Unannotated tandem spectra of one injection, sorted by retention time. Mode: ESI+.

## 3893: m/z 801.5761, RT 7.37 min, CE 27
443.265=100% 341.234=100% 397.260=50% 323.224=41% 415.270=32% 359.244=15%
184.072=14% 663.521=14% 681.531=12% 522.656=5% 420.471=5% 267.883=5%
390.139=5% 788.135=4% 348.339=4% 252.251=4% 169.789=4% 161.820=4%

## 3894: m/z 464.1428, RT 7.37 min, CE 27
361.023=100% 431.083=24% 343.013=18% 360.026=18% 359.026=17% 91.057=12%
167.054=10% 149.044=8% 342.015=5% 151.040=4% 344.992=3% 341.014=3%
225.041=3% 169.051=3% 447.116=2%

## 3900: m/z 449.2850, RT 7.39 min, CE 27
381.295=100% 90.976=39% 329.240=4% 403.276=2%

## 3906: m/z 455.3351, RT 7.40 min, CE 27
455.331=100% 226.252=6% 256.261=4% 350.304=2% 101.910=1% 366.717=1%
98.045=1%

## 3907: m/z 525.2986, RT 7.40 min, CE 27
142.938=100% 184.072=4% 457.182=3% 327.224=3% 215.014=2%

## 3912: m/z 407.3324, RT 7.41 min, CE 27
361.325=100% 407.330=61% 360.322=8% 148.845=6% 148.835=5% 130.049=5%
148.856=5% 389.339=5% 147.075=4% 95.085=4% 148.823=4% 129.064=3%
202.861=3% 80.099=3% 109.100=3% 110.982=3% 148.868=3% 277.067=3%

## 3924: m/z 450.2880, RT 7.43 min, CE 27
382.298=100% 90.976=44% 341.302=13% 415.338=7% 381.296=5% 330.242=4%
283.262=4% 368.453=3% 235.795=3% 280.977=3% 209.099=3% 357.959=3%
267.265=3%

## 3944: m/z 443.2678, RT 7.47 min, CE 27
341.234=100% 323.223=39% 359.244=15% 397.260=11% 443.266=5% 148.846=3%
365.387=3% 148.835=3% 341.258=2% 323.245=2% 364.249=2%

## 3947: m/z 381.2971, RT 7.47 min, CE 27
381.295=100% 173.500=1%

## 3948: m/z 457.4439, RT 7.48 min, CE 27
457.441=100% 200.200=23% 284.264=22% 201.203=17% 283.261=13% 228.231=2%
229.234=2% 256.233=2% 255.230=1% 218.210=1% 219.213=1% 401.222=1%
102.091=1% 88.075=1% 257.265=1%

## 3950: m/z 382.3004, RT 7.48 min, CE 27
382.298=100% 126.090=2% 109.101=1% 317.725=1% 116.069=1% 132.839=1%

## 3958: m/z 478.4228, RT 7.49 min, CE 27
478.420=100% 200.199=90% 228.230=10% 337.271=7% 89.059=2% 75.087=2%
389.298=2% 202.846=2% 425.001=2% 435.836=2% 377.244=2% 408.392=2%
101.109=2% 371.821=2% 216.921=2%

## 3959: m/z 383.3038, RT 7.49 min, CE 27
383.301=100% 109.101=16% 312.714=10% 214.777=8% 89.054=8% 141.078=8%
148.100=8% 297.994=7%

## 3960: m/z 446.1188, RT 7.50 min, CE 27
360.026=100% 359.026=31% 91.057=26% 167.055=23% 149.044=22% 342.017=17%
148.838=8% 325.984=7% 343.994=7% 341.016=7% 225.041=7% 148.848=6%
226.041=6% 150.043=5% 168.053=5% 89.059=4% 148.827=4% 148.818=4%

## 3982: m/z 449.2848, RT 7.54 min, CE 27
381.295=100% 90.976=39% 329.240=4%

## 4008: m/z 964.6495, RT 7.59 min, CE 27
184.072=100% 148.846=7% 86.096=5% 802.592=4% 148.824=4% 148.835=4%
148.857=3% 676.066=2% 124.999=2% 877.685=2% 350.362=2%

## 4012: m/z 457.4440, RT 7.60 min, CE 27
457.441=100% 200.200=22% 284.264=21% 201.203=16% 283.261=12% 228.230=2%
229.234=2% 256.233=2% 255.230=2% 218.210=1% 219.213=1% 88.075=1%
401.221=1% 102.091=1% 257.265=1%

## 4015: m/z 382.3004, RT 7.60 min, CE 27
382.298=100% 355.665=3% 93.904=3% 229.983=3% 192.021=3% 98.088=3%

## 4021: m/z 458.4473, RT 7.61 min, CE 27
458.444=100% 201.203=18% 285.267=14% 200.199=14% 284.265=14% 202.206=8%
283.261=5% 229.233=2% 256.232=2% 408.056=1% 363.105=1% 390.421=1%
128.952=1% 230.238=1% 297.744=1% 206.248=1% 257.237=1% 254.077=1%

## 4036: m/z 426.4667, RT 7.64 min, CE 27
426.464=100% 173.499=2%

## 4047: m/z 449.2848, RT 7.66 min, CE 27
381.295=100% 90.976=42% 329.240=5% 381.323=4% 89.059=3% 403.354=3%
406.479=2% 381.266=2%

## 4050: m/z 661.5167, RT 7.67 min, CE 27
661.512=100% 164.919=1%

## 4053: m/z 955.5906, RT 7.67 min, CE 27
955.584=100% 164.919=16% 916.400=4% 510.752=3% 138.176=3%

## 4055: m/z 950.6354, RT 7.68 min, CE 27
259.167=100% 203.105=5% 406.406=2%

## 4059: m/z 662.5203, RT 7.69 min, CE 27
662.516=100% 173.500=2%

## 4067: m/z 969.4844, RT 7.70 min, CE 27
337.271=100% 633.213=66% 278.939=62% 296.949=26% 615.203=25% 198.973=14%
799.563=12% 406.498=11% 461.198=11% 472.842=10% 137.115=9% 248.089=9%
406.426=9% 160.799=8% 141.131=8%

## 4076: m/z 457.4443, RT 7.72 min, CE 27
457.441=100% 200.200=22% 284.264=20% 201.203=17% 283.261=12% 229.234=2%
256.233=2% 255.230=2% 228.230=2% 218.210=1% 219.213=1% 88.075=1%
401.221=1% 102.091=1%

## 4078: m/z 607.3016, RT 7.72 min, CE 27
164.919=100% 142.938=15%

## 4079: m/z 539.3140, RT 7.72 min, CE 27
142.938=100%

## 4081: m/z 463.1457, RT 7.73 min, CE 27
360.026=100% 359.026=33% 430.087=23% 342.016=18% 91.057=12% 167.054=10%
149.044=10% 341.015=5% 168.053=4% 225.041=4% 343.995=3% 226.041=2%
150.043=2%

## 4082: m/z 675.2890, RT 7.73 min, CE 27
164.919=100% 232.906=73% 142.938=23% 551.306=5%

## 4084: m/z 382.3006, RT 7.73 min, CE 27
382.297=100% 217.084=15% 129.994=14% 115.111=14% 238.115=13% 111.871=12%

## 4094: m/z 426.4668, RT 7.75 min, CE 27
426.464=100% 173.498=1% 230.246=1%

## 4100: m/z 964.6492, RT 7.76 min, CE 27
184.072=100% 802.593=7% 86.096=3% 124.999=3% 259.168=3% 409.920=3%
620.521=2%

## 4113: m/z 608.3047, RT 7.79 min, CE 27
164.919=100% 142.938=16% 338.340=4% 165.919=3% 133.085=3% 95.085=2%
89.059=2% 309.276=2%

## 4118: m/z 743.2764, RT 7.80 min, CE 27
232.906=100% 164.919=81% 300.893=12% 142.938=11% 539.313=3% 693.789=2%
304.148=2% 656.512=2% 478.880=2% 336.915=2%

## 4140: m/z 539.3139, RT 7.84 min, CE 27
142.938=100%

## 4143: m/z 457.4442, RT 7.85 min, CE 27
457.441=100% 200.200=24% 284.265=22% 201.203=18% 283.261=12% 256.233=3%
228.231=3% 229.234=3% 255.230=2% 218.210=2% 219.213=1% 325.120=1%
227.199=1% 233.744=1%

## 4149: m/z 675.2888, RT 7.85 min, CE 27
164.919=100% 232.906=73% 142.938=21% 551.304=3% 539.311=2%

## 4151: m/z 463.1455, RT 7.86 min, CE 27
360.026=100% 359.026=35% 430.086=21% 342.016=18% 91.057=11% 167.054=10%
149.044=9% 341.016=6% 225.042=4% 343.996=3% 150.043=3% 168.054=3%
223.062=2% 226.042=2%

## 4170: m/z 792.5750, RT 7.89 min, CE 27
184.072=100% 792.571=4% 86.096=3%

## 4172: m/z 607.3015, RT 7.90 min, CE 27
164.919=100% 142.938=15%

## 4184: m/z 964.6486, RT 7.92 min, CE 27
184.072=100% 148.840=8% 148.851=6% 802.592=5% 148.860=4% 86.096=4%
148.829=3% 124.999=3% 347.098=3% 835.450=3% 470.092=3% 135.964=3%
105.911=3% 351.013=2% 164.920=2% 172.956=2%

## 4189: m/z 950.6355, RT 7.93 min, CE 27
259.167=100% 203.105=5%

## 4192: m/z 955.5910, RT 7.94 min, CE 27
955.585=100% 164.920=7% 407.160=2% 438.831=2% 893.861=2% 407.130=2%
243.091=2% 388.688=2% 250.752=2% 917.262=2% 416.440=1% 239.104=1%
132.023=1%

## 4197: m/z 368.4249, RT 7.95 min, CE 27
368.422=100% 173.500=1%

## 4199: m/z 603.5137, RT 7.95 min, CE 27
95.085=100% 161.131=88% 585.498=87% 603.506=81% 121.100=78% 109.101=74%
163.147=67% 81.069=64% 175.147=56% 149.131=56% 107.085=54% 199.147=53%
123.116=48% 173.131=47% 405.852=45% 135.116=44% 273.293=43% 85.064=42%

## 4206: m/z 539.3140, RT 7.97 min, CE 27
142.938=100%

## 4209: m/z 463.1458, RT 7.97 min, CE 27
360.026=100% 359.026=34% 430.086=23% 342.016=17% 91.057=13% 149.044=10%
167.054=10% 341.016=6% 225.041=3% 168.054=3% 343.995=3% 226.042=2%
150.043=2% 325.985=2% 223.062=2%

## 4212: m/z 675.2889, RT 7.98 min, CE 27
164.919=100% 232.906=73% 142.938=24% 551.305=3% 539.307=2%

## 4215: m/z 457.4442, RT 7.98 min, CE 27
457.441=100% 200.200=22% 284.264=22% 201.203=18% 283.261=12% 228.230=2%
255.229=2% 229.234=2% 256.233=2% 206.976=1% 406.869=1% 192.095=1%
131.943=1% 245.885=1% 306.014=1% 349.104=1% 198.247=1%

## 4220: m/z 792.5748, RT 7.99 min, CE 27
184.072=100% 792.570=5% 86.096=2%

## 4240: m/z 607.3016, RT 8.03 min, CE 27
164.919=100% 142.938=15%

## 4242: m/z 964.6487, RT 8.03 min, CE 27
184.072=100% 802.588=7% 124.999=4% 86.096=2%

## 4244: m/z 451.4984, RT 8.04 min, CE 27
451.495=100% 315.194=2% 137.131=1% 187.110=1% 81.069=1%

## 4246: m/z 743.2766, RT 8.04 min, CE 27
232.906=100% 164.919=89% 300.893=13% 142.938=10% 465.280=5% 184.072=4%
578.798=3% 645.183=3% 539.314=3% 717.242=2% 96.109=2% 144.080=2%
128.124=2%

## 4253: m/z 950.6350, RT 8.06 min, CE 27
259.167=100% 203.105=4%

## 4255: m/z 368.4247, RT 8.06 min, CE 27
368.422=100% 173.503=2%

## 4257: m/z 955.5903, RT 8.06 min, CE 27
955.584=100% 164.919=8% 406.020=5% 273.227=5% 405.945=5% 788.242=4%
459.501=4% 406.047=4% 672.403=4% 252.858=4% 186.239=3% 333.105=3%
152.831=3% 143.169=3%

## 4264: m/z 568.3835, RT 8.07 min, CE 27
568.379=100% 148.842=4% 148.831=2% 148.852=2% 148.863=2% 148.811=2%
335.166=2% 197.868=2% 226.950=1% 123.102=1%

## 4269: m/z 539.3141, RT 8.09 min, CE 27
142.938=100%

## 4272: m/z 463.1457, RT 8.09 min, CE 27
360.026=100% 359.026=32% 430.086=24% 342.016=19% 149.044=13% 91.057=12%
167.054=11% 341.016=6% 225.041=4% 343.995=3% 168.053=3% 226.041=2%
446.118=2% 150.043=2% 92.056=2%

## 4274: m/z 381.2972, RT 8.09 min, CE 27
381.294=100% 145.100=14% 147.116=8% 109.100=8% 159.116=8% 107.085=7%
81.069=7% 95.085=7% 201.220=6% 121.100=6% 188.142=6% 89.059=6%
105.069=5% 121.159=5% 174.196=5% 340.048=5% 149.131=5% 298.141=5%

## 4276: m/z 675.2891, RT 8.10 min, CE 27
164.919=100% 232.906=70% 142.938=18% 184.072=12%

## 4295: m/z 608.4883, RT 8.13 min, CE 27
164.919=100% 142.938=16% 293.209=13% 590.545=8% 277.215=5% 279.230=4%
95.085=3% 275.199=3% 89.059=3% 151.110=3% 133.085=3% 334.309=3%
283.262=3% 125.095=3% 189.111=2% 291.194=2%

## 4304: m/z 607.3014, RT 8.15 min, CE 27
164.919=100% 142.938=15% 539.313=2%

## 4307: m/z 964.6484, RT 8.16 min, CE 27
184.072=100% 802.592=6% 86.096=5% 814.515=3% 232.908=3% 197.130=3%
406.488=3% 360.235=2% 226.951=2% 117.848=2% 96.057=2% 291.829=2%
348.111=2% 104.927=2% 242.776=2%

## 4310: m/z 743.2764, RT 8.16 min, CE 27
232.906=100% 164.919=72% 300.893=8% 142.937=7% 409.724=3% 184.072=3%
296.970=3% 448.276=3% 246.740=3% 75.088=2% 140.857=2% 250.022=2%
102.906=2% 87.016=2% 338.859=2% 80.939=2%

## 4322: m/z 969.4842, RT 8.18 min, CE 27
633.214=100% 337.272=81% 278.939=78% 296.949=41% 461.201=39% 615.205=32%
198.973=26% 407.373=21% 249.159=17% 945.186=16% 490.519=15% 131.857=14%
903.143=14% 363.683=14% 441.781=13%

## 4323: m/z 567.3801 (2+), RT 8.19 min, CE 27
567.376=100% 226.950=23% 158.963=5% 173.504=4% 173.495=3% 838.555=1%
733.317=1% 408.082=1% 362.922=1% 1107.520=1% 155.481=1% 311.294=1%
384.074=1% 143.111=1% 275.200=1% 414.812=1% 94.098=1% 472.708=1%

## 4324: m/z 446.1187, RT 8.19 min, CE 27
360.026=100% 359.026=37% 91.057=31% 342.016=21% 167.054=17% 149.044=15%
343.995=10% 225.041=7% 325.984=7% 341.018=6% 133.085=5% 92.056=5%
168.054=4% 342.996=4% 430.087=3% 89.059=3% 92.060=3% 226.041=3%

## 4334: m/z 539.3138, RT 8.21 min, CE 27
142.938=100%

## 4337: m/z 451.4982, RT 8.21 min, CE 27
451.495=100% 315.193=1% 124.127=1% 276.947=1%

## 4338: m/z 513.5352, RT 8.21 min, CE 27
284.293=100% 256.262=100% 513.532=32%

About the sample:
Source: Helicoverpa armigera
Acquired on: Thermo Fusion Tribrid Orbitrap
Treatment: artificial diet (control)
Material: whole larvae
Method: positive mode
Medium: artificial diet
Time: late response (48 h)
Sample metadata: sample source: Late
Dataset: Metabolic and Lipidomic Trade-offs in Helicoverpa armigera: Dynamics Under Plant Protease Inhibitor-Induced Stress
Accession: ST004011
